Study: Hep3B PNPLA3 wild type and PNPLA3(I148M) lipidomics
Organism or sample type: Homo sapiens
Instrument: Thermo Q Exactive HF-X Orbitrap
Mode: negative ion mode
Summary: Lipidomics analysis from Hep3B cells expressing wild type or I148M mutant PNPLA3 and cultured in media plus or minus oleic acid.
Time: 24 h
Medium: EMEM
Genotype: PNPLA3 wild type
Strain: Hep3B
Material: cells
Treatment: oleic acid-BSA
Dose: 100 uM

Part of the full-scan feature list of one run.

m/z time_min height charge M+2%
1567.077 11.24 2.3e5 - -
1592.088 11.24 2.0e5 - -
1669.125 11.26 2.5e5 - -
200.645 11.26 1.8e5 - -
857.516 11.26 1.3e5 - -
932.519 11.27 2.2e5 - -
802.649 11.29 3.5e5 - -
1470.052 11.29 3.5e5 1 93
1478.022 11.29 2.8e5 - -
1602.066 11.29 2.4e5 - -
802.978 11.29 1.9e5 - -
715.548 11.29 1.8e5 - -
425.400 11.29 1.4e5 - -
1480.033 11.30 2.5e5 - -
732.692 11.30 2.5e5 - -
1454.024 11.30 2.4e5 - -
809.231 11.30 2.2e5 - -
868.466 11.30 1.8e5 - -
795.973 11.30 1.6e5 - -
740.553 11.32 1.8e5 - -
744.546 11.32 1.7e5 - -
200.640 11.32 1.6e5 - -
689.560 11.32 1.4e5 - -
325.184 11.36 1.5e5 - -
1601.062 11.37 3.1e5 - -
1526.039 11.37 1.9e5 - -
221.394 11.39 2.5e5 - -
302.832 11.39 2.2e5 - -
878.514 11.39 2.2e5 - -
887.040 11.39 2.0e5 - -
701.585 11.39 2.0e5 - -
221.387 11.40 3.5e5 - -
311.169 11.40 2.6e5 - -
232.931 11.40 2.3e5 - -
1618.096 11.40 2.3e5 - -
759.391 11.40 2.2e5 - -
221.638 11.40 2.2e5 - -
735.582 11.40 1.5e5 - -
1673.066 11.42 2.4e5 1 -
481.332 11.42 2.0e5 - -
765.913 11.43 2.7e5 - -
1552.047 11.43 2.6e5 1 -
1670.126 11.43 2.0e5 - -
895.486 11.43 1.8e5 - -
222.878 11.43 1.5e5 - -
299.919 11.45 2.8e5 - -
1513.047 11.46 2.5e5 - -
1557.069 11.46 2.1e5 1 -
411.384 11.46 1.3e5 - -
1506.056 11.47 1.1e5 - -
1586.137 11.49 2.6e5 1 -
876.576 11.49 2.5e5 1 -
900.498 11.49 1.4e5 - -
1544.090 11.49 1.3e5 - -
769.560 11.50 3.0e5 - -
872.554 11.50 1.3e5 - -
815.506 11.50 1.1e5 - -
297.153 11.50 8.5e4 - -
1562.129 11.50 8.0e4 - -
440.419 11.50 7.4e4 - -
200.640 11.50 5.8e4 - -
1612.148 11.52 1.6e5 - -
778.637 11.52 1.6e5 - -
1574.116 11.53 1.7e5 1 -
844.467 11.53 9.7e4 - -
1499.088 11.55 1.8e5 1 -
835.571 11.55 1.6e5 - -
1472.068 11.55 1.5e5 - -
821.667 11.55 1.1e5 - -
782.638 11.55 9.9e4 - -
1578.070 11.55 8.3e4 - -
834.568 11.56 1.8e5 - -
814.561 11.56 1.4e5 1 -
958.534 11.56 1.3e5 - -
828.504 11.56 1.3e5 - -
495.478 11.56 6.8e4 - -
814.538 11.58 2.7e5 - -
1613.153 11.58 1.4e5 - -
938.536 11.58 1.1e5 - -
819.552 11.58 8.5e4 - -
594.510 11.58 7.4e4 - -
775.597 11.58 7.0e4 - -
964.550 11.59 1.2e5 - -
1594.102 11.59 1.1e5 - -
455.411 11.59 1.0e5 - -
219.878 11.59 6.7e4 - -
344.979 11.59 6.1e4 - -
841.522 11.61 1.9e5 1 -
1525.103 11.61 1.8e5 - -
860.584 11.61 1.5e5 - -
1569.088 11.61 1.1e5 - -
742.632 11.61 1.1e5 - -
879.519 11.61 8.7e4 - -
831.647 11.61 6.3e4 - -
454.434 11.61 4.1e4 - -
895.487 11.62 8.6e4 - -
397.369 11.62 8.6e4 - -
719.586 11.62 8.3e4 - -
294.179 11.62 8.1e4 - -
870.482 11.64 1.9e5 1 -
